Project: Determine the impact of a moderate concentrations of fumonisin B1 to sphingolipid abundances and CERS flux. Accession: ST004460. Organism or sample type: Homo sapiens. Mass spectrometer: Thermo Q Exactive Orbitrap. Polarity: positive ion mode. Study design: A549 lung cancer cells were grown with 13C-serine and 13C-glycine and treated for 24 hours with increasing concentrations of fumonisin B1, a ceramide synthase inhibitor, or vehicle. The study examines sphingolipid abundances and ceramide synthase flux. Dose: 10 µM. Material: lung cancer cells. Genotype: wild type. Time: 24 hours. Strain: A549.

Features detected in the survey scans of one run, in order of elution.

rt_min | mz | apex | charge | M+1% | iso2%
1.02 | 297.083 | 2.5e5 | 1 | 5 | 13
1.04 | 320.170 | 3.6e5 | 1 | 15 | -
1.04 | 705.645 | 2.1e5 | 1 | 8 | -
1.08 | 705.644 | 1.8e5 | - | - | -
1.08 | 321.008 | 1.8e5 | 1 | 6 | -
1.08 | 278.961 | 1.4e5 | - | - | -
1.09 | 392.191 | 1.6e5 | - | - | -
1.10 | 396.899 | 1.3e5 | - | - | -
1.11 | 352.935 | 2.6e5 | - | - | -
1.11 | 374.917 | 1.4e5 | - | - | -
1.12 | 320.170 | 7.0e5 | - | - | -
1.17 | 237.029 | 4.4e5 | - | - | -
1.26 | 309.090 | 1.2e6 | 1 | 3 | -
1.26 | 308.087 | 1.1e6 | 2 | 27 | -
1.26 | 307.083 | 2.7e5 | 2 | 33 | -
1.27 | 309.591 | 2.0e5 | - | - | -
1.27 | 305.098 | 1.9e5 | 1 | 13 | -
1.28 | 613.160 | 6.0e5 | 1 | 33 | -
1.28 | 608.089 | 5.0e5 | 1 | 21 | 6
1.28 | 322.077 | 4.4e5 | 1 | 11 | -
1.29 | 584.089 | 1.3e5 | 1 | 18 | -
1.29 | 664.117 | 4.6e5 | 1 | 26 | 14
1.29 | 310.113 | 2.9e5 | 1 | 14 | -
1.29 | 282.118 | 1.6e5 | 1 | 17 | -
1.30 | 270.064 | 2.3e5 | 1 | 8 | -
1.30 | 245.063 | 2.1e5 | - | - | -
1.30 | 345.087 | 2.0e5 | 1 | 25 | -
1.31 | 639.155 | 9.8e5 | 1 | 17 | 8
1.31 | 630.071 | 2.5e5 | 1 | 23 | -
1.31 | 289.089 | 1.9e5 | - | - | -
1.31 | 327.080 | 1.6e5 | - | - | -
1.32 | 310.057 | 9.4e5 | 1 | 8 | 4
1.32 | 637.148 | 8.7e5 | 1 | 26 | -
1.32 | 344.059 | 2.7e5 | 1 | 12 | -
1.32 | 635.141 | 2.0e5 | 1 | 37 | -
1.33 | 661.137 | 5.5e5 | 1 | 21 | 6
1.33 | 659.130 | 4.5e5 | 1 | 31 | -
1.33 | 331.111 | 4.1e5 | 1 | 10 | -
1.33 | 652.053 | 1.6e5 | 1 | 18 | -
1.33 | 686.098 | 1.4e5 | 1 | 25 | -
1.33 | 333.115 | 1.3e5 | 1 | 16 | -
1.34 | 332.039 | 7.5e5 | 1 | 8 | 5
1.34 | 242.100 | 4.7e5 | - | - | -
1.34 | 681.112 | 3.5e5 | 1 | 27 | 101
1.34 | 220.118 | 1.7e5 | - | - | -
1.34 | 242.917 | 1.5e5 | - | - | -
1.35 | 389.997 | 2.7e5 | - | - | -
1.35 | 705.101 | 1.8e5 | 1 | 18 | -
1.36 | 447.956 | 1.6e5 | - | - | -
1.36 | 703.094 | 1.6e5 | 1 | 39 | -
1.36 | 261.011 | 2.5e5 | - | - | -
1.36 | 375.036 | 1.8e5 | - | - | -
1.36 | 374.032 | 1.5e5 | - | - | -
1.37 | 383.116 | 5.2e5 | 1 | 14 | -
1.37 | 329.923 | 4.2e5 | - | - | -
1.37 | 387.882 | 3.0e5 | - | - | -
1.37 | 331.920 | 2.8e5 | - | - | -
1.37 | 496.840 | 1.5e5 | - | - | -
1.38 | 271.965 | 1.2e6 | 1 | 6 | 30
1.38 | 389.879 | 3.1e5 | - | - | -
1.38 | 445.841 | 2.4e5 | - | - | -
1.38 | 505.797 | 2.1e5 | - | - | -
1.38 | 338.051 | 1.8e5 | - | - | -
1.38 | 449.835 | 1.4e5 | - | - | -
1.38 | 461.776 | 1.3e5 | - | - | -
1.39 | 374.735 | 1.3e6 | - | - | -
1.39 | 312.782 | 9.2e5 | - | - | -
1.39 | 490.653 | 8.7e5 | - | - | -
1.39 | 370.741 | 8.3e5 | - | - | -
1.39 | 486.658 | 3.0e5 | - | - | -
1.39 | 494.647 | 2.8e5 | - | - | -
1.39 | 494.843 | 2.1e5 | - | - | -
1.39 | 376.928 | 1.8e5 | - | - | -
1.39 | 403.817 | 1.7e5 | - | - | -
1.39 | 318.970 | 1.7e5 | - | - | -
1.39 | 378.925 | 1.5e5 | - | - | -
1.39 | 378.729 | 1.3e5 | - | - | -
1.40 | 430.697 | 1.5e6 | - | - | -
1.40 | 432.694 | 1.4e6 | - | - | -
1.40 | 316.776 | 9.5e5 | - | - | -
1.40 | 434.691 | 7.1e5 | - | - | -
1.40 | 492.650 | 5.9e5 | - | - | -
1.40 | 376.732 | 5.7e5 | - | - | -
1.40 | 447.838 | 3.0e5 | - | - | -
1.40 | 318.773 | 3.0e5 | - | - | -
1.40 | 436.688 | 2.0e5 | - | - | -
1.40 | 563.755 | 1.3e5 | - | - | -
1.41 | 488.655 | 8.1e5 | - | - | -
1.41 | 548.611 | 5.5e5 | - | - | -
1.41 | 550.608 | 4.3e5 | - | - | -
1.41 | 343.862 | 2.0e5 | - | - | -
1.41 | 248.999 | 2.0e5 | - | - | -
1.41 | 503.800 | 1.4e5 | - | - | -
1.42 | 428.700 | 5.7e5 | - | - | -
1.42 | 546.614 | 4.1e5 | - | - | -
1.42 | 552.605 | 1.9e5 | - | - | -
1.43 | 258.818 | 1.5e6 | - | - | -
1.43 | 606.570 | 4.4e5 | - | - | -
1.43 | 608.567 | 3.7e5 | - | - | -
1.43 | 260.815 | 3.3e5 | - | - | -
1.43 | 604.573 | 3.0e5 | - | - | -
1.43 | 285.903 | 2.7e5 | - | - | -
1.43 | 666.526 | 1.7e5 | - | - | -
1.43 | 444.674 | 2.1e5 | - | - | -
1.43 | 544.617 | 1.6e5 | - | - | -
1.43 | 364.916 | 1.6e5 | - | - | -
1.44 | 454.741 | 4.6e5 | - | - | -
1.44 | 232.154 | 3.6e5 | - | - | -
1.44 | 392.706 | 2.1e5 | - | - | -
1.44 | 306.957 | 1.8e5 | - | - | -
1.44 | 516.694 | 1.7e5 | - | - | -
1.44 | 349.183 | 1.6e5 | - | - | -
1.44 | 652.662 | 1.4e5 | - | - | -
1.45 | 396.783 | 7.2e5 | - | - | -
1.45 | 388.712 | 5.3e5 | - | - | -
1.45 | 394.786 | 4.9e5 | - | - | -
1.45 | 448.668 | 4.2e5 | - | - | -
1.45 | 456.738 | 3.8e5 | - | - | -
1.45 | 504.629 | 3.3e5 | - | - | -
1.45 | 538.742 | 2.8e5 | - | - | -
1.45 | 596.700 | 2.8e5 | - | - | -
1.45 | 514.697 | 2.7e5 | - | - | -
1.45 | 512.700 | 2.5e5 | - | - | -
1.45 | 564.585 | 2.5e5 | - | - | -
1.45 | 610.564 | 2.2e5 | - | - | -
1.45 | 562.588 | 2.1e5 | - | - | -
1.45 | 572.656 | 1.9e5 | - | - | -
1.45 | 664.529 | 1.8e5 | - | - | -
1.45 | 624.541 | 1.8e5 | - | - | -
1.45 | 287.900 | 1.7e5 | - | - | -
1.45 | 573.252 | 1.5e5 | - | - | -
1.45 | 366.913 | 1.4e5 | - | - | -
1.45 | 226.045 | 1.3e5 | - | - | -
1.45 | 401.820 | 1.3e5 | - | - | -
1.46 | 325.126 | 1.1e6 | 1 | 16 | -
1.46 | 338.824 | 7.3e5 | - | - | -
1.46 | 446.671 | 4.5e5 | - | - | -
1.46 | 476.789 | 3.7e5 | - | - | -
1.46 | 480.783 | 3.6e5 | - | - | -
1.46 | 452.744 | 2.3e5 | - | - | -
1.46 | 345.859 | 2.2e5 | - | - | -
1.46 | 400.777 | 1.4e5 | - | - | -
1.47 | 478.786 | 5.8e5 | - | - | -
1.47 | 398.780 | 4.7e5 | - | - | -
1.47 | 508.624 | 2.4e5 | - | - | -
1.47 | 676.706 | 2.0e5 | - | - | -
1.47 | 570.659 | 1.7e5 | - | - | -
1.47 | 458.735 | 1.5e5 | - | - | -
1.47 | 630.615 | 1.5e5 | - | - | -
1.47 | 510.621 | 1.3e5 | - | - | -
1.48 | 222.907 | 1.0e6 | - | - | -
1.48 | 390.709 | 4.8e5 | - | - | -
1.48 | 506.627 | 3.5e5 | - | - | -
1.48 | 620.745 | 2.6e5 | - | - | -
1.48 | 594.703 | 2.5e5 | - | - | -
1.48 | 450.665 | 2.5e5 | - | - | -
1.48 | 397.147 | 1.8e5 | - | - | -
1.48 | 616.751 | 1.7e5 | - | - | -
1.49 | 278.868 | 1.3e6 | - | - | -
1.49 | 220.910 | 1.2e6 | - | - | -
1.49 | 418.830 | 7.9e5 | - | - | -
1.49 | 272.795 | 5.7e5 | - | - | -
1.49 | 336.827 | 5.6e5 | - | - | -
1.49 | 446.869 | 3.8e5 | - | - | -
1.49 | 618.748 | 3.1e5 | - | - | -
1.49 | 386.715 | 2.8e5 | - | - | -
1.49 | 494.760 | 2.5e5 | - | - | -
1.49 | 328.756 | 2.3e5 | - | - | -
1.49 | 566.582 | 2.0e5 | - | - | -
1.49 | 414.754 | 2.0e5 | - | - | -
1.49 | 352.801 | 1.9e5 | - | - | -
1.49 | 534.748 | 1.8e5 | - | - | -
1.49 | 622.544 | 1.6e5 | - | - | -
1.49 | 510.703 | 1.5e5 | - | - | -
1.49 | 528.674 | 1.4e5 | - | - | -
1.49 | 530.671 | 1.3e5 | - | - | -
1.49 | 348.013 | 1.3e5 | - | - | -
1.50 | 360.871 | 9.8e5 | - | - | -
1.50 | 500.833 | 5.1e5 | - | - | -
1.50 | 270.797 | 4.7e5 | - | - | -
1.50 | 340.821 | 3.6e5 | - | - | -
1.50 | 536.745 | 3.5e5 | - | - | -
1.50 | 330.753 | 3.2e5 | - | - | -
1.50 | 558.792 | 2.6e5 | - | - | -
1.50 | 274.964 | 2.0e5 | - | - | -
1.50 | 678.703 | 1.9e5 | - | - | -
1.50 | 554.716 | 1.9e5 | - | - | -
1.50 | 612.674 | 1.6e5 | - | - | -
1.50 | 291.983 | 1.5e5 | - | - | -
1.50 | 370.900 | 1.4e5 | - | - | -
1.50 | 620.547 | 1.3e5 | - | - | -
1.50 | 280.865 | 1.2e6 | - | - | -
1.50 | 420.827 | 1.0e6 | - | - | -
1.50 | 230.938 | 4.7e5 | - | - | -
1.50 | 261.131 | 4.2e5 | - | - | -
1.50 | 282.862 | 3.5e5 | - | - | -
1.50 | 412.757 | 3.2e5 | - | - | -
1.50 | 224.904 | 2.0e5 | - | - | -
1.50 | 246.170 | 1.7e5 | - | - | -
1.50 | 306.907 | 1.5e5 | - | - | -
